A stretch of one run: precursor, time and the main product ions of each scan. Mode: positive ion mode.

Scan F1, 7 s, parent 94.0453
(53.0391, 2)
(55.0547, 1)
(56.9653, 2)
(60.0220, 1)
(62.0243, 3)
(67.0546, 8)
(68.0499, 3)
(71.0294, 100)
(72.0282, 18)
(78.0371, 1)
(80.0346, 22)
(81.0334, 4)

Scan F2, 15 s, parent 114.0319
(62.0242, 4)
(70.0655, 36)
(71.0294, 100)
(72.0282, 12)
(80.0346, 22)
(81.0334, 3)
(83.0375, 2)
(86.0715, 3)
(96.0639, 3)
(98.0578, 1)
(100.0245, 5)
(114.0320, 10)

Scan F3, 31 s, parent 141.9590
(56.9653, 9)
(70.0129, 15)
(79.0181, 100)
(84.9599, 7)
(86.0259, 1)
(88.0233, 48)
(91.0276, 1)
(97.0286, 2)
(102.0340, 2)
(102.9705, 2)
(120.0240, 3)
(124.9380, 1)
(126.0224, 1)

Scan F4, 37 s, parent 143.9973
(56.9653, 13)
(70.0129, 14)
(79.0181, 100)
(81.0145, 4)
(84.9599, 44)
(88.0233, 53)
(90.0197, 2)
(91.0276, 2)
(98.0602, 4)
(102.9705, 10)
(120.0240, 3)
(120.9812, 4)
(121.9665, 4)
(122.0196, 12)

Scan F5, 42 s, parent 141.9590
(56.9653, 8)
(70.0129, 15)
(72.9374, 1)
(79.0181, 100)
(84.9598, 10)
(86.0258, 2)
(88.0233, 49)
(91.0276, 1)
(97.0286, 2)
(102.0340, 2)
(102.9704, 2)
(113.9640, 1)
(120.0239, 3)

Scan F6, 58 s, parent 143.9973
(56.9653, 14)
(70.0129, 14)
(79.0181, 100)
(81.0145, 5)
(84.9599, 49)
(88.0233, 50)
(90.0197, 3)
(97.0286, 2)
(98.0602, 3)
(102.9704, 11)
(120.0239, 3)
(120.9812, 5)
(121.9665, 4)
(122.0196, 11)

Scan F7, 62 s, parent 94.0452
(58.9983, 2)
(60.0220, 2)
(62.0242, 2)
(67.0547, 2)
(68.0499, 2)
(71.0295, 100)
(71.0733, 2)
(72.0282, 15)
(77.0086, 2)
(80.0346, 23)
(81.0334, 4)

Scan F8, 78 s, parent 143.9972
(56.9653, 12)
(70.0129, 15)
(79.0181, 100)
(81.0145, 5)
(84.9599, 44)
(88.0233, 51)
(90.0197, 2)
(91.0276, 2)
(98.0602, 3)
(102.9705, 10)
(120.0240, 2)
(120.9812, 4)
(121.9665, 4)
(122.0196, 12)

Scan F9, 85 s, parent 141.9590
(56.9653, 8)
(61.0077, 1)
(70.0129, 16)
(79.0181, 100)
(84.9598, 5)
(86.0258, 1)
(88.0233, 42)
(91.0276, 1)
(97.0285, 1)
(102.0340, 2)
(102.9705, 1)
(120.0239, 2)

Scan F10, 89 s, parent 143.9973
(56.9653, 13)
(70.0129, 15)
(79.0181, 100)
(81.0145, 5)
(84.9598, 29)
(88.0233, 48)
(90.0197, 2)
(91.0275, 2)
(98.0602, 2)
(102.9704, 6)
(120.0239, 2)
(120.9812, 2)
(121.9665, 3)
(122.0196, 10)

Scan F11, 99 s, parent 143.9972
(56.9653, 13)
(70.0129, 16)
(79.0181, 100)
(81.0145, 5)
(84.9598, 17)
(88.0233, 45)
(90.0197, 2)
(91.0276, 2)
(98.0602, 2)
(102.0340, 2)
(102.9704, 3)
(120.0239, 2)
(121.9665, 3)
(122.0196, 7)

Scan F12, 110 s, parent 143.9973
(56.9653, 12)
(70.0129, 16)
(79.0181, 100)
(80.0161, 1)
(81.0145, 5)
(84.9599, 11)
(88.0233, 43)
(90.0197, 2)
(91.0276, 2)
(102.0340, 2)
(102.9705, 3)
(120.0240, 1)
(121.9665, 3)
(122.0196, 6)

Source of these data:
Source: Mus musculus
MS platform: Q Exactive
Study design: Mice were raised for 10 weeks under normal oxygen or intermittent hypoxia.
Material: aorta
Study: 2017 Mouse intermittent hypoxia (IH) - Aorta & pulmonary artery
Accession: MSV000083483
